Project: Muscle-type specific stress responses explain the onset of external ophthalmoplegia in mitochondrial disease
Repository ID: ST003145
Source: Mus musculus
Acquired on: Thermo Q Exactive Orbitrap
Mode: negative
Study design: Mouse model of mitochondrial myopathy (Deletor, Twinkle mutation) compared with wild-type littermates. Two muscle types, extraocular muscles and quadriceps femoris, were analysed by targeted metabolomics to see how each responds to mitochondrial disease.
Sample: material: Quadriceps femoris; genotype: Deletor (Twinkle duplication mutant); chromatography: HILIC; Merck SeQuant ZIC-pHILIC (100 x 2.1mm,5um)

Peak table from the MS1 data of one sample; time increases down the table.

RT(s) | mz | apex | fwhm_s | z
345 | 101.025 | 8.6e5 | 29 | -
345 | 188.061 | 4.7e5 | 11 | -
347 | 58.006 | 4.3e5 | 16 | -
348 | 103.041 | 2.3e6 | 8 | -
350 | 153.555 | 6.9e5 | 6 | -
351 | 61.988 | 4.0e6 | 6 | -
358 | 315.034 | 1.7e6 | 12 | -
358 | 119.035 | 9.9e5 | 12 | -
358 | 146.966 | 6.4e5 | 9 | -
358 | 116.036 | 4.7e5 | 10 | -
358 | 237.125 | 3.0e5 | 12 | -
359 | 197.006 | 3.0e6 | 20 | -
359 | 240.996 | 4.9e5 | 15 | -
360 | 293.052 | 2.8e6 | 12 | 1
360 | 212.980 | 2.6e5 | 12 | -
361 | 60.980 | 8.2e6 | 14 | -
361 | 136.028 | 8.5e5 | 10 | -
361 | 337.016 | 8.1e5 | 13 | -
361 | 302.970 | 3.1e5 | 14 | -
362 | 134.024 | 6.5e5 | 19 | -
364 | 172.987 | 4.2e5 | 16 | -
364 | 134.990 | 2.5e5 | 12 | -
365 | 100.986 | 5.4e6 | 3 | -
365 | 219.014 | 1.1e6 | 15 | -
365 | 193.072 | 9.5e5 | 17 | -
365 | 152.002 | 7.3e5 | 13 | -
366 | 147.066 | 9.0e5 | 19 | -
366 | 236.998 | 3.6e5 | 21 | -
367 | 130.087 | 7.1e6 | 5 | -
367 | 128.036 | 3.7e6 | 6 | -
367 | 60.988 | 1.9e6 | 15 | -
367 | 262.977 | 7.6e5 | 21 | -
367 | 143.108 | 3.6e5 | 35 | -
368 | 61.006 | 7.1e6 | 8 | -
368 | 59.014 | 6.2e6 | 43 | -
368 | 60.981 | 6.1e6 | 6 | -
368 | 60.998 | 1.9e6 | 10 | -
372 | 103.015 | 6.4e6 | 6 | -
372 | 100.986 | 6.3e6 | 8 | -
372 | 162.960 | 9.8e5 | 16 | -
372 | 228.932 | 5.9e5 | 17 | -
372 | 135.971 | 4.3e5 | 21 | -
373 | 126.905 | 4.8e5 | 12 | -
374 | 59.996 | 4.5e5 | 64 | -
375 | 131.091 | 1.8e6 | 16 | -
375 | 60.022 | 3.7e5 | 20 | -
375 | 206.950 | 3.3e5 | 14 | -
376 | 61.006 | 8.2e6 | 7 | -
376 | 103.041 | 3.0e6 | 6 | -
376 | 150.017 | 1.6e6 | 12 | -
376 | 102.057 | 1.9e5 | 8 | -
378 | 103.015 | 7.8e6 | 10 | -
378 | 60.981 | 1.9e6 | 7 | -
378 | 129.056 | 6.1e5 | 28 | -
378 | 217.083 | 5.2e5 | 14 | -
378 | 322.115 | 3.3e5 | 12 | -
379 | 129.020 | 1.2e6 | 16 | -
379 | 190.010 | 7.1e5 | 13 | -
380 | 60.011 | 6.0e5 | 14 | -
381 | 100.986 | 5.2e6 | 8 | -
381 | 178.041 | 1.9e6 | 19 | 2
381 | 379.071 | 4.0e5 | 20 | -
383 | 60.980 | 8.2e6 | 10 | -
383 | 59.025 | 7.8e6 | 10 | -
383 | 103.041 | 5.1e6 | 8 | -
383 | 357.090 | 3.3e6 | 19 | 1
385 | 61.006 | 8.2e6 | 6 | -
385 | 235.082 | 3.7e5 | 16 | -
386 | 75.009 | 3.5e5 | 35 | -
388 | 195.045 | 5.0e5 | 20 | -
388 | 286.091 | 4.2e5 | 21 | -
389 | 100.986 | 5.2e6 | 7 | -
389 | 160.098 | 1.4e6 | 20 | -
389 | 308.073 | 4.8e5 | 17 | -
389 | 142.996 | 4.1e5 | 20 | -
390 | 155.010 | 3.1e5 | 13 | -
391 | 201.113 | 1.4e6 | 16 | -
391 | 158.119 | 1.2e6 | 15 | -
391 | 204.088 | 6.2e5 | 17 | -
391 | 122.066 | 2.2e5 | 8 | -
393 | 264.109 | 1.1e6 | 15 | -
393 | 99.007 | 2.6e5 | 13 | -
394 | 144.976 | 1.4e6 | 39 | -
395 | 60.988 | 1.7e6 | 12 | -
395 | 60.998 | 1.6e6 | 6 | -
395 | 348.092 | 1.5e6 | 20 | -
395 | 202.109 | 1.1e6 | 19 | -
395 | 94.981 | 7.7e5 | 101 | -
395 | 100.054 | 7.0e5 | 12 | -
396 | 100.986 | 5.3e6 | 28 | -
396 | 140.978 | 2.7e5 | 8 | -
397 | 163.061 | 1.1e6 | 27 | -
397 | 96.970 | 3.1e5 | 62 | -
397 | 206.950 | 2.5e5 | 23 | -
398 | 115.040 | 2.5e5 | 16 | -
400 | 307.085 | 4.4e5 | 14 | -
400 | 145.984 | 1.9e5 | 12 | -
400 | 192.023 | 1.9e5 | 13 | -
401 | 117.020 | 3.0e5 | 7 | -
402 | 59.997 | 4.9e5 | 106 | -
403 | 129.020 | 1.4e6 | 27 | -
403 | 89.022 | 5.6e5 | 26 | -
405 | 87.045 | 2.7e5 | 8 | -
405 | 102.057 | 2.7e5 | 6 | -
407 | 237.125 | 5.4e5 | 48 | -
408 | 60.980 | 2.0e6 | 15 | -
408 | 101.061 | 3.2e5 | 39 | -
409 | 204.913 | 7.1e5 | 20 | -
409 | 143.108 | 3.9e5 | 19 | -
409 | 128.036 | 3.6e5 | 29 | -
410 | 146.046 | 4.1e6 | 13 | 1
410 | 138.942 | 4.0e5 | 19 | -
410 | 115.077 | 2.8e5 | 12 | -
410 | 114.056 | 2.1e5 | 15 | -
414 | 116.072 | 8.8e5 | 21 | -
414 | 178.072 | 8.2e5 | 15 | -
414 | 119.035 | 8.0e5 | 14 | -
415 | 289.141 | 2.2e5 | 8 | -
416 | 61.006 | 7.7e6 | 7 | -
416 | 115.040 | 2.7e5 | 9 | -
417 | 124.992 | 4.9e6 | 7 | -
418 | 148.044 | 3.6e6 | 5 | -
418 | 59.014 | 3.2e6 | 21 | -
418 | 129.020 | 1.7e6 | 14 | -
418 | 157.013 | 6.1e5 | 19 | -
418 | 126.987 | 4.7e5 | 9 | -
420 | 60.981 | 5.4e6 | 5 | -
420 | 329.048 | 8.2e5 | 23 | -
420 | 189.041 | 6.5e5 | 14 | -
422 | 351.056 | 1.9e6 | 19 | 1
422 | 61.044 | 9.0e5 | 24 | -
422 | 357.106 | 4.2e5 | 8 | -
422 | 136.028 | 3.4e5 | 15 | -
423 | 60.980 | 4.4e6 | 5 | -
423 | 289.056 | 2.7e6 | 22 | -
423 | 573.111 | 6.0e5 | 15 | -
424 | 558.141 | 4.8e5 | 12 | -
424 | 393.073 | 4.3e5 | 8 | -
424 | 307.066 | 3.8e5 | 15 | -
424 | 389.012 | 3.4e5 | 8 | -
424 | 202.109 | 2.7e5 | 9 | -
425 | 535.154 | 5.8e6 | 13 | 1
425 | 268.070 | 9.6e5 | 15 | -
425 | 803.239 | 5.6e5 | 12 | -
425 | 59.997 | 2.7e5 | 10 | -
426 | 148.044 | 8.2e6 | 13 | -
426 | 61.005 | 3.6e6 | 6 | -
427 | 60.980 | 8.4e6 | 17 | -
427 | 557.138 | 1.6e6 | 15 | -
427 | 150.040 | 4.6e5 | 12 | -
427 | 59.464 | 2.6e5 | 9 | -
427 | 579.119 | 2.5e5 | 10 | -
429 | 163.061 | 1.3e6 | 20 | -
430 | 373.038 | 3.2e5 | 14 | -
431 | 191.020 | 2.6e6 | 71 | -
431 | 60.997 | 2.0e6 | 8 | -
431 | 305.030 | 1.8e6 | 20 | -
431 | 367.030 | 4.1e5 | 17 | -
431 | 345.022 | 3.7e5 | 17 | -
431 | 357.090 | 2.7e5 | 14 | -
432 | 60.990 | 3.5e6 | 9 | -
432 | 115.040 | 2.7e5 | 10 | -
433 | 61.006 | 7.8e6 | 9 | -
433 | 91.022 | 4.9e5 | 104 | -
434 | 61.006 | 7.8e6 | 12 | -
434 | 185.022 | 4.2e5 | 12 | -
434 | 389.012 | 2.8e5 | 6 | -
436 | 59.014 | 2.9e6 | 5 | -
436 | 89.002 | 3.2e5 | 93 | -
437 | 75.009 | 1.9e6 | 13 | -
437 | 130.087 | 1.3e6 | 32 | -
437 | 56.996 | 1.2e6 | 33 | -
438 | 124.002 | 2.9e5 | 8 | -
439 | 61.006 | 8.2e6 | 5 | -
439 | 60.981 | 5.3e6 | 5 | -
439 | 115.004 | 4.8e5 | 6 | -
439 | 157.124 | 4.4e5 | 64 | -
440 | 61.006 | 5.5e6 | 7 | -
441 | 149.046 | 6.1e5 | 15 | -
443 | 204.913 | 6.4e5 | 35 | -
444 | 60.981 | 6.4e6 | 8 | -
444 | 116.960 | 2.3e6 | 12 | -
444 | 155.046 | 4.3e5 | 14 | -
444 | 135.971 | 2.7e5 | 9 | -
447 | 138.942 | 8.8e5 | 50 | -
448 | 121.041 | 8.3e5 | 88 | -
448 | 180.034 | 3.5e5 | 13 | -
448 | 101.025 | 3.0e5 | 9 | -
450 | 203.083 | 5.6e6 | 14 | 1
450 | 241.039 | 9.9e5 | 14 | -
450 | 225.065 | 5.7e5 | 12 | -
450 | 137.036 | 4.9e5 | 14 | -
450 | 89.047 | 2.9e5 | 104 | -
450 | 136.040 | 2.6e5 | 11 | -
451 | 60.980 | 6.2e6 | 5 | -
451 | 227.202 | 4.7e5 | 39 | -
452 | 61.006 | 7.9e6 | 7 | -
452 | 60.998 | 1.9e6 | 6 | -
453 | 166.054 | 1.2e6 | 50 | -
453 | 221.020 | 7.2e5 | 9 | -
